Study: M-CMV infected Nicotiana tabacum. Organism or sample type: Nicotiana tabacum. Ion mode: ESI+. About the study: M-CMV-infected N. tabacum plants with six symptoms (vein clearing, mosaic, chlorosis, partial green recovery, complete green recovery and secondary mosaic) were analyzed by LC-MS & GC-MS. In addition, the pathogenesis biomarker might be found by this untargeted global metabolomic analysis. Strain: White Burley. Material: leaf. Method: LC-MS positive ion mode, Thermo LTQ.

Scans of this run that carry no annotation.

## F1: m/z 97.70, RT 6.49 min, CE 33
	68.85: 2
	97.93: 100

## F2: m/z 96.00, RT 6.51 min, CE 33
	67.92: 1
	95.89: 100

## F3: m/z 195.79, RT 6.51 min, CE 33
	163.78: 100
	181.74: 4

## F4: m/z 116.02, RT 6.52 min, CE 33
	83.83: 100
	96.89: 8
	115.93: 86

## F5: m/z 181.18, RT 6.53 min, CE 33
	132.10: 5
	133.09: 62
	134.00: 100
	135.01: 28
	148.98: 14
	162.03: 6
	163.08: 23
	164.08: 4

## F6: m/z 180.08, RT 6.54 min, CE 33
	132.02: 11
	133.02: 73
	133.97: 72
	135.12: 18
	146.89: 5
	147.89: 4
	150.93: 6
	161.05: 9
	162.09: 17
	163.03: 100

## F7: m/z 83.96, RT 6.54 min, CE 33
	54.96: 1
	83.76: 100

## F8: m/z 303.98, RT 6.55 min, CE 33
	199.09: 18
	286.73: 100

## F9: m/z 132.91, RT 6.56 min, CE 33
	72.91: 50
	85.88: 7
	86.84: 18
	88.95: 18
	100.93: 100
	103.83: 8
	104.85: 6
	113.83: 13
	115.01: 11
	132.96: 25

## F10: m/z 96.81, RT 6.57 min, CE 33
	68.80: 1
	96.83: 100

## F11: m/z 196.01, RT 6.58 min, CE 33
	163.92: 100
	181.56: 5

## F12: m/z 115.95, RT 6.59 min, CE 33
	83.87: 100
	96.85: 5
	115.88: 95

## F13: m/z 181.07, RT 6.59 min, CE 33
	132.04: 4
	133.03: 60
	134.00: 100
	135.07: 24
	148.94: 18
	162.12: 6
	163.06: 35
	164.13: 6

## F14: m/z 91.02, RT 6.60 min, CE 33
	60.89: 1
	61.94: 3
	90.88: 100

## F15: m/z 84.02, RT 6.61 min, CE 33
	83.80: 100

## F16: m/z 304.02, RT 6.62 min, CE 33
	198.95: 19
	286.30: 14
	286.93: 100

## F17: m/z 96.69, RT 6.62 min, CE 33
	69.00: 1
	96.86: 100

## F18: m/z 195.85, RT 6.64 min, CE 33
	163.90: 100
	181.89: 4

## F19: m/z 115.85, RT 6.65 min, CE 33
	83.78: 100
	96.99: 4
	115.89: 94

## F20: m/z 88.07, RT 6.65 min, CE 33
	86.76: 16
	87.89: 100

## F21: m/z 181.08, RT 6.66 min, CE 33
	132.93: 68
	133.94: 100
	135.02: 26
	148.86: 23
	162.12: 9
	162.94: 28

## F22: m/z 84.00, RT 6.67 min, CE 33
	82.88: 1
	83.83: 100

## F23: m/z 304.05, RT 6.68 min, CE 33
	199.14: 18
	286.03: 4
	286.73: 100

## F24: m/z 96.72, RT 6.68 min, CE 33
	95.77: 48
	96.87: 100

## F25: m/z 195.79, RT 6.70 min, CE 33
	162.96: 6
	163.89: 100
	181.57: 5

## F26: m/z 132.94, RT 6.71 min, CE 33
	72.82: 54
	85.92: 10
	86.86: 22
	88.89: 15
	100.90: 100
	103.75: 8
	104.91: 5
	113.90: 16
	114.97: 13
	132.88: 26

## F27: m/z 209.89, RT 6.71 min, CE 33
	163.90: 6
	177.85: 100
	193.05: 14

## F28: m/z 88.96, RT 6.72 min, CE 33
	60.82: 6
	88.80: 100

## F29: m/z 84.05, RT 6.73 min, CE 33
	83.89: 100

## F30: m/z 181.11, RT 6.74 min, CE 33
	133.07: 62
	134.05: 100
	135.05: 22
	148.91: 17
	162.06: 6
	163.10: 27

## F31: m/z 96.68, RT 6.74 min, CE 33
	69.03: 1
	96.86: 100

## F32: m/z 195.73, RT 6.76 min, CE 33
	163.24: 14
	163.98: 100
	181.83: 5

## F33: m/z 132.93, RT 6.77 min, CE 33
	72.84: 59
	85.90: 7
	86.93: 19
	88.74: 10
	100.93: 100
	103.80: 6
	104.95: 5
	113.85: 13
	114.81: 11
	132.99: 20

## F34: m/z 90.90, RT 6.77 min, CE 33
	60.90: 6
	61.90: 6
	90.99: 100

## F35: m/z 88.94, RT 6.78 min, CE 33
	60.93: 7
	88.83: 100

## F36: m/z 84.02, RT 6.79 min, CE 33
	82.76: 1
	83.77: 100

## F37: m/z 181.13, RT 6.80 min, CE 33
	133.01: 61
	133.94: 100
	134.99: 25
	149.02: 14
	161.92: 5
	162.95: 23

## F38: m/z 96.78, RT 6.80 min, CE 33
	78.87: 1
	96.90: 100

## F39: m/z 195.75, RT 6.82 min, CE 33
	163.16: 21
	163.86: 100
	177.01: 5
	178.00: 4

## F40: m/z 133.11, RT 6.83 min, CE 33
	72.94: 55
	85.86: 6
	86.90: 22
	88.76: 7
	100.86: 100
	113.90: 11
	114.85: 9
	132.95: 16

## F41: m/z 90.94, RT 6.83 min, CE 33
	60.85: 4
	61.88: 6
	72.93: 2
	90.93: 100

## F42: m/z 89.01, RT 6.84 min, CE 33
	60.97: 13
	88.84: 100

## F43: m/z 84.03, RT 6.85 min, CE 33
	82.97: 2
	83.82: 100

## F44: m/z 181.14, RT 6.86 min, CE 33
	132.18: 5
	132.93: 56
	133.96: 100
	135.02: 26
	148.93: 9
	161.95: 6
	162.96: 24
	164.13: 4

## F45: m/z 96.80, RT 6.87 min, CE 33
	68.95: 1
	78.79: 2
	97.01: 100

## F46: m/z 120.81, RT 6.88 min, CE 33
	58.89: 1
	60.78: 13
	72.99: 1
	73.95: 3
	74.95: 1
	75.76: 1
	76.87: 2
	88.93: 2
	91.90: 1
	92.83: 19
	101.00: 2
	101.94: 8
	102.97: 12
	103.95: 4
	121.01: 100

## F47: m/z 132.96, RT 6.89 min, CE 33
	72.89: 55
	86.04: 5
	86.91: 21
	88.97: 4
	100.86: 100
	103.81: 5
	113.91: 9
	115.06: 8
	132.94: 17

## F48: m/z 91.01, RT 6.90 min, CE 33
	60.84: 5
	61.95: 5
	62.96: 1
	72.90: 5
	73.91: 2
	90.92: 100

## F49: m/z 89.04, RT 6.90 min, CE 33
	60.74: 16
	88.89: 100

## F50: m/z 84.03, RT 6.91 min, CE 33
	55.06: 1
	75.02: 1
	83.79: 100

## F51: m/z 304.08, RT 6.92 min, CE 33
	199.08: 17
	286.11: 7
	286.84: 100

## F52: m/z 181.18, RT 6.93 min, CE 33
	132.19: 5
	132.91: 55
	133.95: 100
	135.01: 29
	148.95: 5
	161.98: 5
	162.94: 18

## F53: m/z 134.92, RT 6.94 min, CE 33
	72.80: 2
	74.00: 5
	87.89: 2
	88.91: 36
	100.92: 2
	101.85: 6
	106.21: 2
	106.86: 10
	115.86: 3
	117.00: 8
	118.01: 2
	135.02: 100

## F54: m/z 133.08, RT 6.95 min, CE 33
	72.85: 56
	86.02: 6
	86.93: 21
	100.91: 100
	113.82: 11
	114.87: 7
	133.05: 20

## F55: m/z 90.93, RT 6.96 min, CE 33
	60.79: 7
	61.89: 7
	72.93: 3
	90.85: 100

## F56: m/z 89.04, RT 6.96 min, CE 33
	60.88: 9
	88.87: 100

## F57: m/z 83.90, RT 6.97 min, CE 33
	83.93: 100

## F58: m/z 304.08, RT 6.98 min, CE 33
	199.09: 17
	285.40: 4
	286.77: 100

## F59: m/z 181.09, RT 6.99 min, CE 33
	133.00: 61
	133.97: 100
	134.96: 26
	148.99: 4
	161.93: 6
	163.01: 29

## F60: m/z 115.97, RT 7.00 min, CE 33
	83.80: 100
	96.91: 7
	115.92: 75
